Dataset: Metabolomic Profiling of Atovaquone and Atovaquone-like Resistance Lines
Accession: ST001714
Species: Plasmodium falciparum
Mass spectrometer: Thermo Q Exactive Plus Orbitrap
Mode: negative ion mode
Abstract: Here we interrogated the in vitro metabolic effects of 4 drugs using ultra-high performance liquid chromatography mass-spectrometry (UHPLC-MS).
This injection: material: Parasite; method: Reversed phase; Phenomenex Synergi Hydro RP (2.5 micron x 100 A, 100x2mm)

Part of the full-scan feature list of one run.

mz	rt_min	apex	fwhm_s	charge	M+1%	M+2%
375.279	15.81	2.1e5	14	1	21	31
300.218	15.81	1.7e5	14	1	16	-
339.302	15.81	1.2e5	14	1	25	-
356.262	15.81	6.7e4	27	-	-	-
342.246	15.81	6.6e4	18	1	25	-
427.354	15.81	4.4e4	16	-	-	-
291.148	15.82	6.3e4	20	1	19	33
340.261	15.83	5.3e4	9	-	-	-
254.213	15.85	1.2e5	9	1	17	-
315.193	15.85	7.8e4	25	-	-	-
371.292	15.85	7.5e4	17	-	-	-
352.159	15.85	7.5e4	14	-	-	-
268.228	15.85	7.1e4	9	1	18	-
395.292	15.85	4.5e4	12	1	27	-
274.130	15.85	4.5e4	10	-	-	-
285.255	15.86	2.7e5	12	1	16	-
415.318	15.86	1.9e5	10	1	24	8
391.274	15.86	1.2e5	9	1	22	34
401.302	15.86	9.7e4	10	1	24	-
331.260	15.86	9.1e4	10	1	19	-
301.213	15.86	8.8e4	14	1	16	-
346.279	15.86	5.6e4	12	-	-	-
261.134	15.86	5.1e4	9	-	-	-
453.370	15.86	5.0e4	8	1	29	-
355.297	15.87	1.1e5	9	1	21	-
256.119	15.90	9.0e4	20	1	14	-
268.116	15.92	6.2e4	8	-	-	-
370.169	15.93	5.1e4	37	-	-	-
485.396	15.96	5.0e4	30	1	31	-
339.265	15.97	4.9e4	10	1	23	-
499.412	15.98	2.8e5	21	1	31	5
515.406	15.98	1.9e5	13	1	28	-
415.282	15.98	1.9e5	15	1	25	-
402.286	15.98	1.5e5	16	1	20	-
346.224	15.98	1.4e5	8	1	18	-
420.297	15.98	1.3e5	15	1	23	-
372.239	15.98	1.1e5	14	1	21	-
386.255	15.98	8.8e4	24	-	-	-
321.228	15.98	7.2e4	11	1	23	-
360.239	15.98	5.4e4	22	-	-	-
430.281	15.98	5.3e4	12	1	23	-
472.345	15.98	5.2e4	15	1	23	-
368.205	15.98	5.1e4	6	-	-	-
402.250	15.99	1.1e5	15	1	25	-
309.093	15.99	4.6e4	13	-	-	-
322.187	15.99	4.5e4	19	-	-	-
523.286	16.01	1.7e5	6	1	27	-
417.181	16.01	7.8e4	7	1	23	-
432.260	16.01	7.4e4	9	1	24	-
458.312	16.01	7.0e4	12	-	-	-
333.192	16.01	5.0e4	15	-	-	-
258.139	16.01	4.5e4	9	-	-	-
327.198	16.02	2.5e5	7	1	17	-
259.136	16.02	1.6e5	9	1	14	-
326.202	16.02	6.2e4	6	-	-	-
423.198	16.04	1.8e5	8	1	21	-
535.242	16.04	5.5e4	8	1	27	39
323.109	16.05	3.0e5	12	1	13	-
317.092	16.05	2.4e5	9	1	15	-
265.127	16.05	2.2e5	18	1	10	-
399.095	16.05	8.9e4	11	-	-	-
269.137	16.05	7.5e4	11	1	18	-
403.281	16.05	6.8e4	17	-	-	-
405.112	16.05	6.3e4	15	-	-	-
390.286	16.06	1.6e5	15	1	23	-
404.265	16.06	9.3e4	17	1	25	-
456.297	16.06	5.6e4	13	1	24	-
318.229	16.06	4.8e4	16	-	-	-
264.131	16.07	1.1e5	17	-	-	-
418.281	16.07	6.7e4	17	1	24	-
446.349	16.08	2.8e5	8	1	26	4
468.330	16.08	5.1e4	8	1	23	-
295.239	16.09	5.3e4	12	1	23	-
413.339	16.11	9.2e4	13	1	27	-
331.216	16.11	7.0e4	13	1	19	44
250.108	16.11	6.7e4	12	1	17	-
513.427	16.12	9.5e4	9	1	28	-
266.212	16.12	6.3e4	10	-	-	-
261.134	16.12	5.2e4	19	-	-	-
341.245	16.13	1.2e5	17	-	-	-
282.148	16.13	6.5e4	12	-	-	-
427.390	16.13	6.1e4	10	1	32	-
473.323	16.13	5.7e4	15	1	26	-
392.264	16.13	5.7e4	13	-	-	-
416.266	16.13	4.7e4	31	-	-	-
256.155	16.14	2.8e5	10	1	14	-
384.239	16.14	5.5e4	20	-	-	-
387.287	16.16	2.6e5	10	1	20	12
274.202	16.16	2.2e5	11	1	16	-
417.333	16.16	1.0e5	20	-	-	-
368.243	16.16	5.6e4	13	-	-	-
542.417	16.16	4.4e4	8	1	38	-
501.427	16.17	9.0e4	8	1	32	-
400.271	16.19	8.4e4	10	1	22	-
461.360	16.19	5.7e4	15	-	-	-
403.318	16.20	1.2e5	14	1	24	-
395.286	16.20	1.2e5	13	1	23	-
394.292	16.20	8.8e4	12	-	-	-
419.276	16.23	1.4e5	14	1	21	-
300.182	16.23	8.7e4	18	1	15	-
273.182	16.23	5.9e4	23	-	-	-
315.229	16.23	5.5e4	22	1	15	-
530.417	16.23	4.9e4	10	1	29	-
270.244	16.24	1.5e5	9	-	-	-
268.192	16.24	1.1e5	9	1	17	-
268.155	16.24	8.6e4	12	1	17	-
370.308	16.24	5.2e4	9	1	22	-
308.234	16.24	5.2e4	9	-	-	-
375.279	16.29	1.1e5	16	1	21	45
295.143	16.30	5.2e4	15	-	-	-
331.260	16.31	1.3e5	13	-	-	-
445.365	16.31	1.0e5	30	1	23	-
301.213	16.31	7.9e4	20	-	-	-
531.401	16.31	5.6e4	8	1	28	-
263.153	16.31	5.5e4	20	-	-	-
328.249	16.32	7.4e4	11	-	-	-
255.085	16.33	1.2e5	8	1	13	-
459.344	16.33	6.5e4	24	1	23	-
390.250	16.33	5.0e4	8	1	21	-
376.271	16.35	1.3e5	10	-	-	-
321.232	16.37	1.0e5	14	1	16	36
252.137	16.37	7.7e4	10	-	-	-
355.297	16.38	6.2e4	12	1	20	-
396.312	16.39	5.9e4	8	1	23	-
253.156	16.40	7.6e4	12	-	-	-
282.132	16.40	6.1e4	6	-	-	-
429.297	16.43	1.4e5	8	1	25	-
413.266	16.43	7.6e4	8	1	24	22
278.153	16.43	4.8e4	18	-	-	-
275.186	16.43	4.7e4	17	-	-	-
287.198	16.44	3.0e5	28	-	-	-
570.449	16.44	1.1e5	9	1	35	-
472.303	16.44	8.1e4	8	1	25	-
459.308	16.44	4.5e4	8	-	-	-
317.157	16.45	1.6e5	9	1	10	28
372.239	16.45	1.6e5	8	1	21	-
498.391	16.45	1.1e5	8	1	27	-
425.266	16.46	2.8e5	6	1	24	-
447.248	16.46	1.5e5	6	1	22	-
455.313	16.46	1.4e5	8	1	22	-
280.117	16.46	1.1e5	9	1	13	-
370.118	16.46	1.0e5	8	1	15	-
440.313	16.46	1.0e5	8	1	25	-
425.302	16.46	1.0e5	7	1	23	-
308.117	16.46	8.0e4	8	-	-	-
394.221	16.46	7.3e4	8	1	17	-
479.313	16.46	6.7e4	7	1	25	-
274.147	16.46	6.4e4	8	-	-	-
455.276	16.46	6.2e4	8	1	27	-
385.235	16.46	5.9e4	8	1	23	-
311.234	16.46	5.7e4	10	-	-	-
552.438	16.46	5.5e4	8	1	31	-
443.313	16.46	5.5e4	9	1	28	-
452.122	16.46	4.4e4	8	-	-	-
441.297	16.47	1.8e5	9	1	26	-
376.135	16.47	1.5e5	9	1	17	-
457.292	16.47	1.3e5	8	1	27	-
371.255	16.47	9.3e4	22	-	-	-
270.088	16.47	5.1e4	8	-	-	-
288.201	16.47	4.6e4	28	-	-	-
280.132	16.47	4.5e4	13	-	-	-
271.155	16.49	8.0e4	10	1	14	-
535.373	16.49	5.5e4	6	1	26	-
513.391	16.50	9.5e4	8	1	29	-
423.287	16.50	5.7e4	10	1	27	-
543.437	16.50	5.6e4	22	1	29	-
528.438	16.50	5.5e4	9	1	28	-
295.155	16.50	4.8e4	7	-	-	-
413.302	16.52	4.5e4	15	-	-	-
258.135	16.57	2.2e5	12	1	12	-
260.187	16.57	1.4e5	12	1	12	-
401.266	16.58	4.6e4	23	-	-	-
268.119	16.59	8.2e4	7	1	15	-
381.009	16.60	8.1e4	71	-	-	-
301.177	16.60	5.8e4	10	-	-	-
277.132	16.60	4.9e4	7	-	-	-
401.338	16.61	2.4e5	15	1	22	-
392.263	16.61	9.4e4	8	1	19	-
599.464	16.65	4.5e4	9	-	-	-
256.116	16.66	1.5e5	8	-	-	-
542.417	16.66	1.3e5	10	1	33	-
587.500	16.66	4.8e4	6	1	42	-
503.406	16.66	4.4e4	9	1	28	-
309.182	16.66	4.4e4	9	-	-	-
368.242	16.67	1.6e5	12	1	17	-
445.365	16.67	1.4e5	9	-	-	-
333.239	16.67	6.1e4	7	-	-	-
300.307	16.67	5.2e4	9	1	19	-
531.438	16.69	5.0e4	10	1	36	-
268.192	16.70	2.8e5	9	1	16	-
503.387	16.70	2.2e5	8	1	29	-
407.282	16.70	1.4e5	22	1	13	-
328.213	16.70	1.3e5	13	1	20	-
460.364	16.70	1.2e5	21	-	-	-
623.498	16.70	1.2e5	7	1	44	-
541.422	16.70	1.1e5	9	1	22	-
362.272	16.70	9.5e4	12	1	19	-
545.417	16.70	9.0e4	19	1	38	-
464.260	16.70	8.9e4	9	1	21	-
569.453	16.70	8.3e4	8	1	28	-
396.242	16.70	7.8e4	9	1	15	-
527.406	16.70	7.4e4	12	1	24	-
336.231	16.70	6.1e4	11	-	-	-
404.286	16.70	6.0e4	16	-	-	-
611.500	16.70	5.5e4	7	1	35	25
392.242	16.70	4.8e4	8	-	-	-
446.368	16.70	4.5e4	9	-	-	-
502.391	16.70	4.5e4	9	-	-	-
318.228	16.71	5.9e4	17	1	20	-
396.312	16.71	5.6e4	11	-	-	-
544.433	16.73	1.5e5	9	1	36	-
278.176	16.73	1.2e5	10	-	-	-
300.199	16.73	5.2e4	9	-	-	-
314.270	16.75	7.4e4	11	1	20	-
515.406	16.77	1.2e5	10	1	32	-
387.286	16.78	1.5e5	9	1	25	-
403.281	16.78	6.5e4	10	-	-	-
346.296	16.78	5.1e4	33	-	-	-
268.228	16.79	1.7e5	10	1	20	-
303.192	16.79	1.7e5	11	1	17	-
342.228	16.79	1.5e5	14	1	23	-
441.297	16.79	8.9e4	9	1	22	-
573.429	16.79	6.0e4	7	1	32	-
374.255	16.80	5.8e4	13	1	23	-
332.208	16.81	8.8e4	30	-	-	-
275.169	16.82	1.2e5	11	-	-	-
252.197	16.83	1.1e5	9	1	15	-
366.232	16.83	7.4e4	18	-	-	-
272.251	16.83	4.6e4	16	-	-	-
400.270	16.83	4.5e4	11	-	-	-
331.265	16.84	6.7e4	15	-	-	-
398.291	16.86	4.6e4	12	-	-	-
513.391	16.87	1.5e5	9	1	30	-
366.226	16.87	5.2e4	10	-	-	-
250.181	16.88	9.4e4	10	1	19	-
397.307	16.92	1.4e5	11	-	-	-
256.119	16.92	1.1e5	10	1	10	-
390.248	16.92	8.9e4	12	1	15	-
353.250	16.92	5.5e4	17	-	-	-
291.171	16.92	4.6e4	9	-	-	-
376.268	16.94	1.1e5	14	-	-	-
375.272	16.94	5.3e4	13	-	-	-
434.250	16.94	4.9e4	17	-	-	-
352.247	16.95	2.8e5	18	-	-	-
483.417	16.95	1.0e5	7	1	27	-
252.124	16.95	9.7e4	9	1	16	-
330.265	16.95	9.6e4	11	-	-	-
284.259	16.95	6.9e4	15	-	-	-
513.427	16.95	6.5e4	9	1	29	-
263.153	16.95	5.0e4	12	-	-	-
372.276	16.97	5.8e4	14	1	28	-
457.329	17.00	9.3e4	10	1	26	-
334.185	17.00	5.4e4	10	-	-	-
331.260	17.04	1.7e5	12	-	-	-
310.164	17.04	5.6e4	9	-	-	-
271.239	17.05	2.1e5	11	1	16	-
307.216	17.05	5.9e4	10	-	-	-
300.218	17.06	7.8e4	20	1	20	-
568.470	17.08	9.7e4	9	1	34	-
598.444	17.08	7.7e4	6	1	30	-
326.270	17.08	6.4e4	8	-	-	-
258.171	17.09	2.4e5	16	1	14	-
305.023	17.09	1.9e5	75	1	10	-
373.307	17.09	1.7e5	13	1	23	-
260.187	17.09	1.7e5	25	-	-	-
251.051	17.09	1.2e5	47	-	-	-
485.396	17.09	1.0e5	9	1	29	-
610.553	17.09	9.5e4	8	1	37	-
296.184	17.09	8.8e4	22	-	-	-
582.449	17.09	6.6e4	7	1	31	-
467.385	17.09	6.4e4	7	1	31	-
287.161	17.09	6.2e4	8	-	-	-
327.037	17.09	5.5e4	72	-	-	-
387.026	17.09	5.4e4	58	-	-	-
314.270	17.09	5.2e4	10	-	-	-
333.054	17.09	5.0e4	43	-	-	-
254.176	17.09	4.4e4	29	-	-	-
443.349	17.10	2.3e5	12	1	27	-
402.297	17.10	2.3e5	11	1	19	12
429.333	17.10	9.8e4	10	1	25	-
274.130	17.10	5.2e4	9	-	-	-
315.229	17.10	5.1e4	12	-	-	-
356.244	17.10	4.6e4	9	-	-	-
427.354	17.11	3.1e5	10	1	28	-
288.145	17.11	1.4e5	7	1	14	-
640.564	17.11	1.3e5	10	1	41	-
554.490	17.11	9.7e4	9	1	33	-
693.590	17.11	9.1e4	6	1	43	-
624.532	17.11	5.7e4	9	1	42	-
299.234	17.11	5.2e4	14	-	-	-
345.240	17.11	4.4e4	27	-	-	-
328.249	17.12	1.1e5	10	1	20	-
360.259	17.12	8.0e4	16	-	-	-
257.187	17.13	8.2e4	17	-	-	-
523.411	17.14	1.6e5	5	1	34	-
265.106	17.14	1.2e5	7	1	15	-
301.213	17.15	1.7e5	13	-	-	-
275.186	17.15	1.2e5	13	1	17	-
296.223	17.15	7.6e4	8	-	-	-
412.270	17.15	7.4e4	6	-	-	-
423.323	17.15	7.2e4	7	1	27	-
277.169	17.15	6.4e4	11	-	-	-
346.200	17.15	6.0e4	7	-	-	-
604.506	17.15	5.9e4	6	1	41	-
370.296	17.15	5.5e4	8	-	-	-
387.323	17.16	9.1e4	14	1	26	-
311.198	17.16	7.4e4	11	-	-	-
474.370	17.18	4.5e4	5	-	-	-
270.135	17.19	1.9e5	15	1	16	-
280.192	17.19	8.8e4	12	1	18	-
321.182	17.19	7.2e4	10	-	-	-
393.276	17.19	7.2e4	8	-	-	-
277.156	17.19	6.4e4	7	-	-	-
438.334	17.19	5.3e4	11	-	-	-
496.303	17.19	5.2e4	6	-	-	-
369.276	17.20	2.5e5	16	1	20	-
255.171	17.20	1.7e5	13	1	13	-
368.292	17.20	1.7e5	9	1	20	-
335.247	17.20	1.6e5	12	1	17	71
371.255	17.20	1.5e5	7	1	19	-
269.187	17.20	9.3e4	20	-	-	-
295.136	17.20	9.1e4	7	-	-	-
568.433	17.20	7.3e4	9	-	-	-
394.221	17.20	6.9e4	7	-	-	-
425.302	17.20	6.6e4	9	1	25	-
293.140	17.20	5.4e4	9	-	-	-
387.250	17.20	4.8e4	10	-	-	-
280.155	17.20	4.8e4	28	-	-	-
322.163	17.20	4.4e4	7	-	-	-
291.169	17.20	4.4e4	8	-	-	-
419.339	17.22	2.9e5	8	1	26	-
441.297	17.22	2.2e5	9	1	25	-
376.135	17.22	1.1e5	7	-	-	-
566.417	17.22	5.1e4	7	1	33	-
509.443	17.22	4.6e4	8	-	-	-
318.154	17.23	2.0e5	9	1	12	-
512.407	17.23	1.7e5	7	1	31	-
343.260	17.23	1.5e5	9	-	-	-
563.454	17.23	1.5e5	7	1	36	-
438.297	17.23	1.4e5	6	1	25	-
425.266	17.23	1.4e5	6	1	24	-
447.248	17.23	1.3e5	5	1	23	-
435.284	17.23	1.0e5	9	1	22	-
317.157	17.23	9.1e4	8	-	-	-
268.119	17.23	8.8e4	14	-	-	-
310.127	17.23	7.5e4	7	-	-	-
280.116	17.23	7.0e4	8	-	-	-
424.355	17.23	4.7e4	15	-	-	-
334.149	17.23	4.4e4	8	-	-	-
455.313	17.24	1.3e5	9	1	24	-
409.271	17.24	5.8e4	7	-	-	-
457.292	17.24	4.9e4	10	-	-	-
355.260	17.25	2.7e5	15	1	21	-
427.318	17.25	2.6e5	7	1	24	-
406.307	17.25	1.9e5	8	1	23	-
455.276	17.25	9.0e4	9	1	25	-
580.433	17.25	8.4e4	9	1	35	-
415.299	17.25	6.3e4	8	1	31	-
332.244	17.25	4.5e4	21	-	-	-
289.213	17.26	1.6e5	12	1	14	-
302.233	17.26	1.3e5	13	1	19	-
278.137	17.26	6.0e4	7	-	-	-
331.216	17.26	4.7e4	13	-	-	-
374.291	17.30	7.4e4	14	1	26	-
278.153	17.30	6.5e4	12	-	-	-
398.266	17.30	4.4e4	10	-	-	-
250.158	17.31	1.4e5	14	1	13	33
253.145	17.31	4.6e4	8	-	-	-
356.208	17.32	1.7e5	11	1	21	-
379.297	17.32	1.6e5	9	1	25	-
307.239	17.32	1.4e5	7	1	22	-
485.432	17.32	1.3e5	7	1	29	-
411.323	17.32	1.1e5	9	1	30	-
331.265	17.32	7.5e4	7	-	-	-
292.155	17.32	7.3e4	10	-	-	-
415.245	17.32	5.9e4	7	-	-	-
332.262	17.33	3.1e5	8	1	18	-
352.247	17.33	2.5e5	8	1	21	-
480.417	17.33	1.0e5	8	1	30	-
376.269	17.33	9.2e4	7	-	-	-
366.232	17.33	7.6e4	7	-	-	-
610.553	17.33	4.8e4	6	1	42	-
332.164	17.33	4.6e4	11	-	-	-
511.375	17.33	4.6e4	9	-	-	-
338.270	17.35	2.1e5	8	1	22	-
428.313	17.35	1.5e5	9	1	22	-
266.213	17.36	1.5e5	8	1	17	-
281.223	17.36	1.1e5	7	1	16	-
284.259	17.36	8.4e4	10	1	22	-
283.174	17.36	6.7e4	9	-	-	-
314.161	17.36	5.7e4	21	-	-	-
286.130	17.36	5.3e4	8	-	-	-
265.127	17.36	4.9e4	36	-	-	-
453.443	17.36	4.7e4	7	1	33	-
277.192	17.39	9.3e4	8	1	22	-
457.401	17.39	8.8e4	10	-	-	-
325.177	17.39	6.9e4	9	-	-	-
433.357	17.39	5.4e4	7	-	-	-
299.198	17.41	1.5e5	8	1	20	-
261.134	17.41	1.1e5	7	-	-	-
